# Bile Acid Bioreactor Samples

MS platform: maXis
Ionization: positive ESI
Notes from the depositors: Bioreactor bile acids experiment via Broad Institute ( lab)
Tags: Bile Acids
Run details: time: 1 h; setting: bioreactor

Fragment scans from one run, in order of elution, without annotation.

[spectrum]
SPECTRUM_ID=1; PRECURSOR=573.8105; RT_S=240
m/z (Th)	rel. int.
171.1494	80
199.1093	15
199.1440	72
227.1031	30
230.1133	36
344.1812	50
426.2191	17
474.7419	100
475.2446	59
475.7461	17

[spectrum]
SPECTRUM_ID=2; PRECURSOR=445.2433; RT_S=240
m/z (Th)	rel. int.
136.0753	100
155.0839	20
217.1329	27
229.1546	71
235.1456	68
245.1286	26
263.1382	21
286.1759	25
383.2314	33
399.2039	25

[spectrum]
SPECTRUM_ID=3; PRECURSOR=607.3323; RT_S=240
m/z (Th)	rel. int.
104.0547	14
187.1014	11
213.1625	23
217.1325	17
229.1498	13
230.1124	100
231.1145	12
245.1279	18
326.2135	9
337.2244	11

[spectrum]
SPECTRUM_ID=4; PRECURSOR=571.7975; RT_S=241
m/z (Th)	rel. int.
171.1497	81
199.1088	15
199.1437	55
227.1026	23
230.1140	23
344.1817	51
426.2182	14
455.2651	10
474.7429	100
475.2447	47

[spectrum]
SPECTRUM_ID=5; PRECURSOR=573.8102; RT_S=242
m/z (Th)	rel. int.
171.1494	66
172.1522	9
199.1441	60
227.1023	18
230.1143	11
344.1811	33
426.2169	19
474.7430	100
475.2453	63
475.7474	18

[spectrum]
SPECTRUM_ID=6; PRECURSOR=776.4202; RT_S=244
m/z (Th)	rel. int.
229.1518	8
230.1139	12
245.1135	100
246.1153	13
331.1629	8
496.3216	7
583.3244	9
707.4090	14
725.4145	36
726.4204	10

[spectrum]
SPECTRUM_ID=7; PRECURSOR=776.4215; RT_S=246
m/z (Th)	rel. int.
213.1232	6
230.1158	6
245.1126	100
246.1181	12
331.1589	6
583.3244	10
626.3555	6
707.4077	8
725.4221	27
726.4201	9

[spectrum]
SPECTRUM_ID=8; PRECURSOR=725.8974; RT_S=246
m/z (Th)	rel. int.
229.1226	11
230.1181	12
244.1279	14
245.1125	100
246.1170	23
296.1902	9
583.3177	10
624.3672	23
723.3925	13
724.3115	8

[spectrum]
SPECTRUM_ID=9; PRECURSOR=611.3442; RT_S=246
m/z (Th)	rel. int.
148.0614	7
186.1205	10
197.1251	19
201.1234	9
229.1524	9
245.1137	100
246.1153	16
296.1938	7
455.2684	8
583.3220	32

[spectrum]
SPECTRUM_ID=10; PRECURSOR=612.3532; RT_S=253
m/z (Th)	rel. int.
171.1490	24
199.1075	22
199.1437	100
227.1034	34
245.1114	32
298.2116	23
342.1793	16
344.1822	85
345.1879	16
583.3229	30

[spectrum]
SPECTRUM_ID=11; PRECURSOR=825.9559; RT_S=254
m/z (Th)	rel. int.
227.1038	8
230.1155	21
344.1831	69
345.1830	27
496.3161	10
583.3211	9
626.3447	12
707.4232	15
725.4203	100
726.4219	40

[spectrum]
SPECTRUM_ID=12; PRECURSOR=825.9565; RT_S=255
m/z (Th)	rel. int.
227.1055	8
230.1125	11
244.1305	8
331.1593	13
344.1823	100
345.1818	20
626.3460	17
707.4016	23
725.4137	54
726.4212	17

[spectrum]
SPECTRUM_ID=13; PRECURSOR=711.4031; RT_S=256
m/z (Th)	rel. int.
199.1060	6
227.1026	25
228.1073	5
247.1341	5
344.1815	100
345.1839	15
397.2407	10
496.3134	20
497.3131	5
583.3287	14

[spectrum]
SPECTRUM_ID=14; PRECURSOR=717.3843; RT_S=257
m/z (Th)	rel. int.
245.1130	100
344.1820	24
409.2136	42
455.2869	12
480.2768	11
508.2776	54
583.3273	58
584.3267	19
607.3416	21
682.3978	12

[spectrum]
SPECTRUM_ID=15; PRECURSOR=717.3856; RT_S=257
m/z (Th)	rel. int.
245.1134	100
246.1171	12
310.1398	9
409.2094	28
508.2755	33
509.2797	13
583.3251	29
584.3246	11
607.3414	16
608.3452	9

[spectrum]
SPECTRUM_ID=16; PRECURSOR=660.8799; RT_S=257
m/z (Th)	rel. int.
199.1059	14
227.1031	41
229.1166	12
229.1562	27
245.1131	16
296.1967	19
344.1812	100
345.1890	14
395.2659	23
583.3319	13

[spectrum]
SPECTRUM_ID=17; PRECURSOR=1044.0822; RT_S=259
m/z (Th)	rel. int.
216.1496	7
245.1136	100
246.1170	7
344.1870	8
373.1642	9
583.3246	10
654.4004	7
827.4257	40
828.4256	16
829.4328	9

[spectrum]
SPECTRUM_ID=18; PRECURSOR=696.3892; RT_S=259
m/z (Th)	rel. int.
200.1407	38
228.1341	15
230.1158	10
245.1145	100
246.1146	13
342.1791	7
344.1879	8
355.1572	8
583.3286	24
584.3261	7

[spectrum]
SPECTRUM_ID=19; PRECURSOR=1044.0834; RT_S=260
m/z (Th)	rel. int.
245.1121	100
246.1164	12
355.1625	3
373.1752	12
486.2460	4
583.3257	9
827.4263	31
828.4305	14
829.4343	3
926.5018	3

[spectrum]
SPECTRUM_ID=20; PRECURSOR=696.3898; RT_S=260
m/z (Th)	rel. int.
155.1189	6
200.1385	25
201.1452	10
228.1394	12
245.1134	100
246.1186	10
342.1826	13
455.2640	9
583.3249	28
584.3198	7

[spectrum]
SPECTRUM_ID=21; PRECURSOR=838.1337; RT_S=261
m/z (Th)	rel. int.
229.1525	6
245.1161	100
246.1169	18
345.1877	7
541.2801	6
583.3233	10
584.3220	12
636.3429	7
653.3600	24
827.4433	9

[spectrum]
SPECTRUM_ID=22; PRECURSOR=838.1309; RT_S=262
m/z (Th)	rel. int.
245.1129	100
246.1174	16
342.1831	8
455.2675	5
583.3256	19
584.3253	12
638.3439	4
653.3588	16
654.3671	7
827.4344	6

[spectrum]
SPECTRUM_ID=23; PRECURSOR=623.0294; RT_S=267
m/z (Th)	rel. int.
393.9706	22
413.9768	13
415.9722	14
455.9881	17
475.9927	20
477.9892	42
540.0060	100
541.0082	14
558.0162	33
623.0315	100

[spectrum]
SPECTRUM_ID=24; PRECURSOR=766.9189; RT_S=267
m/z (Th)	rel. int.
227.1033	21
344.1825	100
345.1811	21
409.2063	47
508.2769	94
509.2753	24
583.3264	48
584.3206	25
607.3455	56
608.3477	28

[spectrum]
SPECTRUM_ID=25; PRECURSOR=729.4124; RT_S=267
m/z (Th)	rel. int.
200.1414	30
227.1015	42
228.1338	27
229.1561	13
342.1966	14
344.1817	100
345.1910	16
455.2624	15
583.3289	20
584.3236	16

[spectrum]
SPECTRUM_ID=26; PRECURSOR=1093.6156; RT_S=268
m/z (Th)	rel. int.
288.1795	7
344.1806	100
345.1888	7
346.1892	7
472.2415	15
473.2328	7
829.4526	7
926.5049	57
927.4907	18
1093.6039	8

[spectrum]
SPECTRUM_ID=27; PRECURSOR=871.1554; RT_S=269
m/z (Th)	rel. int.
213.1265	8
227.1012	7
230.1197	8
344.1805	100
345.1782	14
346.1834	8
537.3121	7
583.3207	24
653.3687	15
654.3603	10

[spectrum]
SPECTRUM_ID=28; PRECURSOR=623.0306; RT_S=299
m/z (Th)	rel. int.
393.9705	20
413.9757	11
415.9718	10
455.9854	20
475.9936	18
477.9902	36
540.0069	100
541.0053	10
558.0154	32
623.0315	100

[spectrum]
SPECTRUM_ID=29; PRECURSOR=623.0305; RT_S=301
m/z (Th)	rel. int.
331.9537	14
393.9692	17
413.9762	15
415.9719	14
455.9890	16
475.9945	22
477.9893	33
540.0068	95
558.0168	24
623.0337	100

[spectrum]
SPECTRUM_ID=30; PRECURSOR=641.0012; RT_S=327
m/z (Th)	rel. int.
249.1398	59
346.1435	54
468.9936	64
602.0223	100

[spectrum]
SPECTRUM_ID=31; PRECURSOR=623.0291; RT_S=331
m/z (Th)	rel. int.
393.9709	27
413.9769	17
415.9748	14
455.9864	21
475.9923	26
477.9890	36
540.0068	99
541.0095	15
558.0165	24
623.0325	100

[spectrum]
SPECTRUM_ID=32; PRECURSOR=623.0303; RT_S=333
m/z (Th)	rel. int.
331.9558	16
393.9713	22
415.9749	15
455.9879	15
475.9930	22
477.9894	37
540.0071	92
541.0102	13
558.0180	34
623.0311	100

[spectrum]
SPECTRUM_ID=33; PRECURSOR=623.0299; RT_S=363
m/z (Th)	rel. int.
393.9703	19
413.9756	11
415.9726	14
455.9876	18
475.9932	15
477.9878	32
540.0043	100
541.0089	10
558.0157	29
623.0311	95

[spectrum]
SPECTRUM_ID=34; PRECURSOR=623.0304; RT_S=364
m/z (Th)	rel. int.
393.9708	20
413.9761	16
415.9752	14
455.9893	18
475.9932	20
477.9882	38
540.0068	96
541.0075	12
558.0192	35
623.0318	100

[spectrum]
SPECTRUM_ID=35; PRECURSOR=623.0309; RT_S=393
m/z (Th)	rel. int.
393.9716	21
413.9766	15
415.9759	12
455.9867	21
475.9935	24
477.9885	36
540.0054	100
541.0106	12
558.0159	33
623.0322	96

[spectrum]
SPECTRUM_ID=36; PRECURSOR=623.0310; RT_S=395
m/z (Th)	rel. int.
393.9688	23
413.9773	15
415.9712	14
455.9849	18
475.9922	20
477.9890	41
540.0057	100
541.0093	10
558.0191	25
623.0325	98

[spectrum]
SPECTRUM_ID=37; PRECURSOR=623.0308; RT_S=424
m/z (Th)	rel. int.
331.9545	14
393.9714	21
413.9791	17
415.9734	15
455.9865	19
475.9925	19
477.9898	32
540.0065	83
558.0157	36
623.0315	100

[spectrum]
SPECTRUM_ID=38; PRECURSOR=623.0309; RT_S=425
m/z (Th)	rel. int.
331.9540	12
393.9678	22
413.9791	18
415.9779	16
455.9865	18
475.9903	21
477.9887	44
540.0056	100
558.0142	29
623.0303	98

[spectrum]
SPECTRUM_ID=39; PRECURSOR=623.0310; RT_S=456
m/z (Th)	rel. int.
393.9701	20
413.9746	13
415.9749	11
455.9882	17
475.9921	17
477.9903	36
540.0068	100
541.0068	14
558.0184	34
623.0334	98

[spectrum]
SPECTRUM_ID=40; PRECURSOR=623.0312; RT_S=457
m/z (Th)	rel. int.
393.9710	16
413.9753	13
415.9753	13
455.9897	11
475.9940	14
477.9866	40
540.0069	96
541.0113	11
558.0173	30
623.0319	100

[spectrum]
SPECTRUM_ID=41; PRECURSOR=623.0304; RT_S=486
m/z (Th)	rel. int.
351.9579	12
393.9704	18
413.9705	10
415.9686	11
455.9873	17
475.9930	19
477.9888	36
540.0045	82
558.0173	31
623.0306	100

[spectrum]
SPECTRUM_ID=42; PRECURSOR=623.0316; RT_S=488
m/z (Th)	rel. int.
331.9517	11
393.9700	20
413.9758	12
415.9741	15
455.9849	17
475.9902	23
477.9895	41
540.0058	93
558.0179	27
623.0320	100

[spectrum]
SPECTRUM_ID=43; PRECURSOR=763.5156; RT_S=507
m/z (Th)	rel. int.
284.2672	1
763.5172	100

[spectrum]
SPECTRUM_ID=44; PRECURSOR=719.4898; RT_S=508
m/z (Th)	rel. int.
284.2639	1
719.4913	100

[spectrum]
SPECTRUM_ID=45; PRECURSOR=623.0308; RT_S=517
m/z (Th)	rel. int.
351.9618	9
393.9727	17
413.9789	9
415.9724	10
455.9880	18
475.9909	16
477.9910	27
540.0052	87
558.0184	28
623.0298	100

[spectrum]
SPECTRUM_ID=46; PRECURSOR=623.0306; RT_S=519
m/z (Th)	rel. int.
331.9573	14
353.9574	11
393.9727	22
415.9763	18
455.9871	24
475.9940	25
477.9894	37
540.0056	93
558.0184	34
623.0326	100

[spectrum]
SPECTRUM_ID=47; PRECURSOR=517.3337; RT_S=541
m/z (Th)	rel. int.
135.0005	5
152.1452	3
164.8153	3
177.1131	4
184.8929	3
267.2679	6
304.2002	3
311.2925	22
312.2947	9
517.3354	100

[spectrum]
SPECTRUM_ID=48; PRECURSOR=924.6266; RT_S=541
m/z (Th)	rel. int.
221.1449	7
311.2962	6
378.8149	7
414.7484	7
420.8847	7
922.0220	10
924.6334	100

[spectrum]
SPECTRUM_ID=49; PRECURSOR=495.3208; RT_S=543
m/z (Th)	rel. int.
133.0886	5
173.0392	6
184.8852	5
271.0236	4
284.8148	4
291.9517	4
311.2964	45
419.3578	5
438.2368	5
495.3218	100

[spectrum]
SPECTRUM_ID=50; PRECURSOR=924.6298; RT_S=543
m/z (Th)	rel. int.
922.0132	5
924.6274	100

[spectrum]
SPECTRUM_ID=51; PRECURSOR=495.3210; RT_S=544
m/z (Th)	rel. int.
135.0002	5
226.9533	5
311.2955	20
465.2726	5
495.3209	100

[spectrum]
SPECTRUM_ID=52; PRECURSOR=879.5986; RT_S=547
m/z (Th)	rel. int.
311.2954	2
879.5996	100

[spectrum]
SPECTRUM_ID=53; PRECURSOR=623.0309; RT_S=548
m/z (Th)	rel. int.
331.9550	10
393.9702	17
413.9781	13
455.9907	17
475.9937	15
477.9900	22
540.0074	73
541.0081	11
558.0161	24
623.0310	100

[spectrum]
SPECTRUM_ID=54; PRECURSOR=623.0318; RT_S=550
m/z (Th)	rel. int.
393.9706	19
413.9744	14
415.9717	12
455.9901	17
475.9951	20
477.9890	43
540.0088	92
541.0118	12
558.0168	29
623.0308	100

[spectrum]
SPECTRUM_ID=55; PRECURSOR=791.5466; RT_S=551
m/z (Th)	rel. int.
791.5489	100

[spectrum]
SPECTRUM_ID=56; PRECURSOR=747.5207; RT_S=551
m/z (Th)	rel. int.
313.2987	1
747.5229	100

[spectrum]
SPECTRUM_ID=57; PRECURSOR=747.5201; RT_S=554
m/z (Th)	rel. int.
747.5224	100

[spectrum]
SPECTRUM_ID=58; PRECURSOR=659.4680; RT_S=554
m/z (Th)	rel. int.
281.1685	4
659.4706	100

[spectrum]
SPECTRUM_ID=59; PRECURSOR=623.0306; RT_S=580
m/z (Th)	rel. int.
393.9714	17
415.9785	12
455.9852	13
457.9828	7
475.9948	14
477.9905	29
540.0076	68
541.0057	9
558.0173	28
623.0333	100

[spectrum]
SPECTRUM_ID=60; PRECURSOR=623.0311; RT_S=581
m/z (Th)	rel. int.
393.9695	20
413.9737	14
415.9722	14
455.9890	17
475.9934	22
477.9875	41
540.0054	100
541.0060	14
558.0159	32
623.0316	94

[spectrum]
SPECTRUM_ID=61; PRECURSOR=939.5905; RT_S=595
m/z (Th)	rel. int.
939.5967	100

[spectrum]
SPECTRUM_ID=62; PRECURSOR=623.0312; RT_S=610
m/z (Th)	rel. int.
393.9703	23
413.9773	12
415.9689	14
455.9872	19
475.9927	19
477.9895	36
540.0052	100
541.0098	12
558.0171	37
623.0306	98

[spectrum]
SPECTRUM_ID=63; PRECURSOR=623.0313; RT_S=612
m/z (Th)	rel. int.
393.9705	23
413.9772	14
415.9760	16
455.9881	18
475.9939	24
477.9887	37
540.0070	100
541.0094	14
558.0157	34
623.0346	98

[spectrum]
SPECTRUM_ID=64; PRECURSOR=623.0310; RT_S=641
m/z (Th)	rel. int.
331.9546	11
393.9718	18
413.9745	13
415.9731	18
455.9893	15
475.9932	20
477.9911	36
540.0066	99
558.0155	31
623.0331	100

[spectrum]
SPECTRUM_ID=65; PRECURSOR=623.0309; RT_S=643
m/z (Th)	rel. int.
393.9704	25
413.9780	16
415.9719	19
455.9877	20
475.9943	21
477.9884	37
540.0055	100
541.0071	12
558.0154	28
623.0308	88

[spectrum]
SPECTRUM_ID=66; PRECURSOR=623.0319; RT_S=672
m/z (Th)	rel. int.
393.9728	23
413.9769	16
415.9732	13
455.9879	20
475.9922	24
477.9879	47
540.0065	100
541.0085	13
558.0181	29
623.0307	100

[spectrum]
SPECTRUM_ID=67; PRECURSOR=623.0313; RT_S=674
m/z (Th)	rel. int.
331.9512	14
393.9727	20
413.9788	11
415.9728	15
455.9864	14
475.9953	20
477.9907	32
540.0062	98
558.0179	33
623.0334	100

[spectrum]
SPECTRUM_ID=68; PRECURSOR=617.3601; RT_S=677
m/z (Th)	rel. int.
219.1756	36
259.1726	24
319.0379	16
338.1172	17
351.1245	28
413.9702	15
477.9854	17
487.1933	18
540.0126	21
615.5812	100

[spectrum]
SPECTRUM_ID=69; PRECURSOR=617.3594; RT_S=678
m/z (Th)	rel. int.
203.1504	21
219.1766	100
220.1771	33
235.0634	15
309.1305	16
336.1221	87
338.1184	17
351.1190	17
615.4642	17
615.5870	58

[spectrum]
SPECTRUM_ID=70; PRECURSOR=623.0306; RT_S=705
m/z (Th)	rel. int.
204.9789	18
331.9589	15
393.9708	39
415.9737	15
455.9840	23
475.9994	16
477.9890	61
540.0056	100
558.0287	14
623.0319	86

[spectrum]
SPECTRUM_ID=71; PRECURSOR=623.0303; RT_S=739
m/z (Th)	rel. int.
180.9648	30
289.9364	37
316.1373	26
393.9670	30
475.9939	46
538.0023	27
540.0219	84
541.0134	30
558.0237	30
623.0386	100

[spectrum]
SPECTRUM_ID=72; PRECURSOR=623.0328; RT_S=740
m/z (Th)	rel. int.
226.9559	30
329.9360	36
352.1537	29
457.9787	36
477.9969	33
540.0035	100
540.1118	29
623.0309	80

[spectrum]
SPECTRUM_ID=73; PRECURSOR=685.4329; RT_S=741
m/z (Th)	rel. int.
176.0622	5
184.8941	4
200.9480	4
302.8965	3
480.9890	3
496.2715	4
685.4362	100

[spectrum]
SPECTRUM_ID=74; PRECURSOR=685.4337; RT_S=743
m/z (Th)	rel. int.
148.0365	2
167.0073	2
176.0637	5
256.9578	2
377.9741	2
559.5276	2
685.4375	100

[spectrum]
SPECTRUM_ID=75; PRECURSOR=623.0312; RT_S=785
m/z (Th)	rel. int.
158.9604	24
226.9547	44
349.9663	22
393.9705	42
457.9873	23
475.9939	46
477.9913	31
540.0096	91
558.0249	21
623.0372	100

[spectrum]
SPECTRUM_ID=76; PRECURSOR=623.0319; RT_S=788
m/z (Th)	rel. int.
351.9641	10
353.9543	8
413.9733	18
455.9897	12
475.9973	13
477.9926	19
540.0057	100
541.0065	13
558.0206	10
623.0298	70

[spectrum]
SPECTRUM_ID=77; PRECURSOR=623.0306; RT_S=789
m/z (Th)	rel. int.
393.9640	18
413.9871	11
415.9777	10
455.9883	11
475.9952	17
477.9804	31
540.0064	71
541.0101	12
558.0245	14
623.0312	100

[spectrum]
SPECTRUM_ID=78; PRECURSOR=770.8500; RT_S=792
m/z (Th)	rel. int.
158.9635	14
195.0038	9
226.9521	100
227.9547	5
294.9392	8
362.9254	35
363.9326	4
430.9143	19
431.9088	3
566.8884	3

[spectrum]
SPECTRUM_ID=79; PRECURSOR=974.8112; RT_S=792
m/z (Th)	rel. int.
226.9507	83
294.9358	11
362.9253	50
427.8742	10
430.9146	100
498.8983	54
566.8839	37
634.8749	37
702.8500	19
770.8460	18

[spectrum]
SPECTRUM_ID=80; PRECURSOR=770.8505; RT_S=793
m/z (Th)	rel. int.
90.9765	3
158.9665	9
195.0028	3
226.9510	100
227.9523	3
294.9381	6
362.9282	33
430.9117	16
498.9003	7
566.8792	2

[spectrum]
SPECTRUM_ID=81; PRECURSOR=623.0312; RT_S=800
m/z (Th)	rel. int.
331.9569	10
393.9668	18
413.9775	10
455.9844	23
475.9950	25
477.9896	38
540.0053	93
541.0115	15
558.0186	29
623.0304	100

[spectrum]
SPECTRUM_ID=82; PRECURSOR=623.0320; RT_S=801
m/z (Th)	rel. int.
393.9691	18
413.9755	22
415.9749	11
455.9855	21
475.9930	30
477.9878	39
540.0056	100
541.0052	13
558.0150	35
623.0305	95

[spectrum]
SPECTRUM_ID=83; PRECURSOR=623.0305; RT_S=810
m/z (Th)	rel. int.
393.9718	16
413.9757	12
415.9742	12
455.9881	17
475.9961	20
477.9886	39
540.0057	96
541.0063	13
558.0168	29
623.0308	100

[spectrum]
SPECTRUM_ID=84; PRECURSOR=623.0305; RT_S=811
m/z (Th)	rel. int.
331.9524	11
393.9706	20
413.9781	12
415.9731	13
455.9892	18
475.9925	21
477.9893	36
540.0057	100
558.0181	33
623.0309	88
